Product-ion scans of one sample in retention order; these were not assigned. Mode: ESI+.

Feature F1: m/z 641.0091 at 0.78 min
602.016	999
582.008	244
551.859	453
540.056	186
539.780	267
504.833	244
500.005	279
498.485	430
469.179	209
435.984	314
402.810	279
382.963	290
357.907	360
346.868	267
270.916	290

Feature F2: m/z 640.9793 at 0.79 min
631.013	617
623.087	764
619.978	823
617.962	794
602.029	735
593.363	794
582.011	882
538.853	940
438.977	500
423.960	617
423.898	735
412.915	500
406.907	646
402.961	764
387.984	735
345.124	735
336.867	617
269.894	500
267.870	588
254.926	705
211.066	999

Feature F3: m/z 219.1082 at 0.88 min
217.101	999
199.960	396
194.946	320
158.956	471
143.055	660
128.061	716

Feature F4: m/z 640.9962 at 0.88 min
622.009	234
617.843	221
602.987	454
602.025	999
582.812	221
578.121	363
529.729	260
523.865	337
519.989	337
517.932	351
510.083	428
496.981	234
479.987	299
477.977	299
474.871	351
456.002	428
454.907	208
448.743	299
420.775	415
402.858	273
400.835	363
397.015	299
352.974	221
343.988	311
295.189	389
291.976	363
290.987	311
290.926	389
289.973	247
272.931	247
266.933	402
252.929	221
220.088	428

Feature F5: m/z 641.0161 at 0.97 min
610.928	500
602.001	999
599.941	420
585.108	460
584.688	559
582.014	799
562.002	400
554.954	340
545.781	559
537.993	599
518.011	440
510.265	519
504.351	579
478.001	340
465.705	320
436.439	400
371.962	360
341.054	500
338.178	400
318.894	460
289.070	420
287.945	639

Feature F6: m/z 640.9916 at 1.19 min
588.901	536
582.003	463
564.820	585
544.481	487
544.103	634
540.005	536
534.730	390
522.013	536
518.005	487
477.985	512
475.990	999
387.902	634
272.941	536
267.159	536

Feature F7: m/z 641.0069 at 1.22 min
641.005	999
620.949	195
615.083	185
603.788	304
602.031	467
572.756	228
544.875	369
539.997	217
528.387	380
498.001	239
431.911	206
413.970	174
385.219	304
352.925	315
307.998	271
304.847	315
290.925	250
268.925	185
266.868	261
250.934	521
179.043	261

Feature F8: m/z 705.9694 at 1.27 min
705.974	152
704.069	79
703.377	99
670.700	66
657.636	56
645.043	66
645.008	53
644.008	999
602.024	189
597.959	79
595.991	53
587.400	89
585.080	86
569.992	69
569.356	99
529.663	53
505.949	69
387.112	76
360.949	93
309.982	63
296.967	83
232.923	56
86.100	99
84.910	99

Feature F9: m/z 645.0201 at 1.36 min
641.977	609
641.747	682
606.498	438
561.981	463
519.516	609
487.827	561
476.081	707
472.752	438
441.146	438
425.852	999
405.248	512
350.797	438
313.329	585
300.881	561
272.934	512
230.860	609

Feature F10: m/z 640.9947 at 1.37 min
613.936	523
603.009	452
602.005	999
599.987	404
582.040	714
572.055	500
561.997	619
559.573	761
558.696	571
546.470	452
541.273	595
520.005	452
457.978	547
455.002	380
454.449	904
427.919	547
389.962	428
358.017	500
314.202	428
261.013	690
254.911	500

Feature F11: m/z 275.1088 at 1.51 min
275.111	999
252.960	58
249.972	80
246.967	100
234.983	74
231.087	74
228.977	90
200.021	77
198.928	71
179.924	80
174.901	93
149.002	55
110.972	90

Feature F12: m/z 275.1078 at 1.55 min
275.107	999
261.956	42
235.028	58
232.086	55
231.083	108
228.970	39
171.104	42
135.046	78
90.972	39

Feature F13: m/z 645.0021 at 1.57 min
645.006	999
602.022	237
569.805	216
552.811	299
551.328	371
488.013	237
373.757	227
355.221	247
342.831	165
208.901	165

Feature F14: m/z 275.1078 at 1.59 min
275.107	999
249.047	90
233.092	78
231.074	60
208.984	48
147.006	75

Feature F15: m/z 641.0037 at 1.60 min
619.920	377
604.016	358
602.015	339
582.030	396
551.408	321
546.963	321
539.714	490
487.343	547
479.020	490
472.381	415
465.951	509
430.147	547
415.020	377
410.771	302
361.941	321
244.955	452
228.903	339
224.888	905
203.905	415
146.001	490
140.922	999

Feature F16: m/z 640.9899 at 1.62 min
602.028	852
601.952	529
601.810	529
582.005	529
564.010	999
563.057	500
562.697	852
558.948	969
538.016	617
508.782	617
468.718	500
455.992	676
403.801	705
395.924	617
227.924	529
143.932	852

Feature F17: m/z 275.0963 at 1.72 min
259.111	678
256.937	571
234.928	928
231.094	714
217.096	999
179.914	963
158.929	642

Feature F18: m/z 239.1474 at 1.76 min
239.151	639
235.918	45
214.924	117
213.919	104
195.123	56
182.079	64
177.111	195
161.055	133
151.097	242
134.091	112
133.084	757
89.059	999
89.036	107

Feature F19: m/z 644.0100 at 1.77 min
644.014	999
641.631	35
641.508	79
641.182	79
641.009	300
620.833	67
617.944	49
611.596	45
602.022	156
580.882	39
573.064	34
561.341	32
531.817	35
524.784	61
515.013	51
462.100	32
439.957	45
415.964	34
408.799	37
404.833	53
371.933	34
336.121	53
289.072	39
271.985	41
264.993	37
247.936	61
245.066	85
177.122	49

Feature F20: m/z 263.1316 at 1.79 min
261.127	999
260.959	32
152.959	33
147.020	38

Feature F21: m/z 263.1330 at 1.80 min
263.134	297
261.129	999
261.097	50
259.966	30

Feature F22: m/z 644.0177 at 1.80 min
644.012	999
641.500	45
641.012	185
639.977	45
603.676	55
603.024	45
602.040	118
542.999	53
518.964	78
500.878	53
490.407	50
488.766	48
485.738	63
464.929	40
400.969	90
388.370	70
362.989	75
324.842	68
312.062	68
308.935	43
307.957	55
246.915	63
173.073	63

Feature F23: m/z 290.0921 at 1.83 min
280.932	323
278.013	538
256.086	461
253.931	338
251.089	338
247.087	784
244.081	384
235.011	307
231.087	999
221.071	338
216.898	599
212.082	338
209.021	384
207.054	292
203.938	369
193.026	415
188.978	384
179.044	400
145.017	446
140.912	400
115.009	354

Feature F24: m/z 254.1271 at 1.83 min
239.146	999
237.130	66
235.115	152
214.947	51
209.114	83
207.125	248
195.119	60
194.087	63
191.097	95
165.007	75
164.109	128
162.981	81
151.094	265
147.062	83
133.085	567
131.069	152
121.085	268
109.057	89
104.044	83
103.037	489
89.058	623
87.035	78

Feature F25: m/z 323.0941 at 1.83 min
301.073	79
295.102	84
278.098	168
277.097	999
267.961	98
263.161	104
251.077	154
233.070	115
207.054	182
189.046	196
183.005	56
169.111	79
163.031	90
95.047	59

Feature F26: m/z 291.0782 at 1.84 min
289.091	999
275.911	90
273.009	48
272.153	66
255.913	80
234.057	58
232.092	109
230.964	72
221.068	85
189.047	56
163.025	80
155.023	93
149.012	72
133.011	69
115.003	111

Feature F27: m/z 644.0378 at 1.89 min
641.003	527
627.854	327
622.663	327
607.896	527
602.485	454
602.023	999
599.974	418
596.963	490
582.018	490
576.692	291
575.478	581
568.815	382
553.119	472
494.350	509
479.941	291
477.990	490
463.143	817
450.000	600
427.755	345
422.026	400
420.744	309
404.246	436
347.678	472
345.928	345
300.845	309
270.935	309
228.966	454
210.917	400
183.952	454
117.067	454
90.976	618

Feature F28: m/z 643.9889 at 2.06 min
641.487	225
641.004	999
634.166	150
622.028	316
617.978	233
602.018	908
582.115	142
582.047	233
564.408	500
542.915	150
541.152	175
540.008	167
539.276	167
534.269	208
518.383	217
497.728	283
458.001	250
453.997	208
452.919	183
438.953	167
435.968	233
429.256	175
391.265	167
388.127	200
385.942	225
376.947	150
355.075	217
329.959	142
327.134	158
325.122	425
313.199	142
237.010	175
227.923	250
168.976	333

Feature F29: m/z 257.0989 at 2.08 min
257.097	999
252.983	58
247.918	81
239.165	121
235.052	65
223.117	101
178.117	65
131.001	48
84.956	91

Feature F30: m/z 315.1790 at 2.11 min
298.164	71
297.152	346
297.130	124
280.156	87
279.143	515
275.107	54
272.087	108
264.155	67
263.151	94
239.148	101
231.045	54
221.140	74
220.038	84
216.123	175
191.090	91
147.066	175
133.084	417
131.053	101
123.111	188
121.088	91
120.085	67
109.099	64
103.094	67
103.037	999
89.058	121
87.043	555

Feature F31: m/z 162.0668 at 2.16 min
162.065	500
148.055	372
145.001	192
140.054	192
139.051	948
135.050	186
126.042	999
124.971	166
123.076	192
119.001	333
115.055	160
113.032	256
100.987	500

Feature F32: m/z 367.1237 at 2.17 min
365.174	127
345.065	39
337.202	51
323.927	57
322.122	291
322.085	45
321.123	999
296.883	53
278.093	45
277.097	158
275.144	51
260.110	57
259.084	51
243.898	35
233.070	258
231.061	49
207.052	207
202.997	68
189.043	276
181.039	41
177.040	37
164.996	55
163.027	55
145.014	41
115.958	61

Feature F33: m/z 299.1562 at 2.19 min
284.174	47
283.173	999
177.110	102
175.097	30
133.084	259
104.041	37
103.038	94
89.058	289
87.042	40

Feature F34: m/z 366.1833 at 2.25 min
366.182	612
364.153	349
355.208	362
348.172	999
347.158	712
339.233	437
319.109	312
301.811	474
297.875	262
270.850	275
233.059	399
224.832	287
180.956	300
153.049	374
135.073	349

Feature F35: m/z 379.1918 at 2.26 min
379.189	999
377.179	78
377.142	402
362.189	112
362.138	55
361.146	286
329.995	130
305.798	99
276.954	58
269.930	61
260.879	89
247.926	102
246.912	89
225.010	75
216.890	99
180.981	61

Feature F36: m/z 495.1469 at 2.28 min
495.148	999
493.161	143
469.189	62
458.559	93
427.700	56
415.197	68
409.020	62
391.183	74
375.197	164
357.851	68
339.049	50
337.202	56
327.055	68
278.807	68
271.153	93
187.057	74

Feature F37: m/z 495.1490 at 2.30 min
495.144	999
493.199	60
493.130	48
492.280	53
468.188	73
441.956	44
440.989	57
437.981	67
432.788	51
428.042	60
416.293	44
410.161	55
394.241	73
393.218	44
380.149	57
375.199	152
373.302	51
371.209	57
331.229	53
316.919	46
298.142	101
295.982	53
286.886	39
274.998	64
265.098	51
212.048	41
194.941	37
144.932	90
142.934	46
136.927	41
133.087	96
116.963	64

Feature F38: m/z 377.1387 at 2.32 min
377.141	999
319.184	41
319.135	44
319.105	52
289.087	37
285.945	70
284.879	41
275.109	50
275.039	57
273.814	39
254.814	70
247.929	54
247.082	39
233.051	54
228.195	59
227.202	37
169.012	48
155.054	94
154.077	46
149.010	65
124.115	44
118.998	61
115.009	61

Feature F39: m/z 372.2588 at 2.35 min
372.261	999
356.161	111
355.165	87
351.151	77
350.766	70
349.006	396
341.203	74
338.700	107
337.995	101
337.143	121
332.086	94
329.738	90
327.201	644
300.163	107
283.179	104
281.069	94
274.956	84
262.982	107
235.110	117
229.921	67
221.151	80
212.925	74
212.896	84
195.057	87
194.870	131
191.081	87
176.094	80
175.049	90
156.886	67
147.062	107
134.089	84
133.085	127
131.068	131
103.041	131
89.058	409
79.020	114

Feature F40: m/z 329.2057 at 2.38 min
329.201	40
327.201	931
284.173	32
283.174	92
239.145	70
222.142	40
221.139	73
195.123	31
177.110	321
134.088	76
133.084	892
131.069	43
107.069	34
90.064	86
89.059	999

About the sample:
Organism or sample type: Homo sapiens
Instrument: maXis
Study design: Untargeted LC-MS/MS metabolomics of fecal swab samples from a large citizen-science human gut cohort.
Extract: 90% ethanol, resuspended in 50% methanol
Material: feces
Dataset: AmericanGut3K dataset
Repository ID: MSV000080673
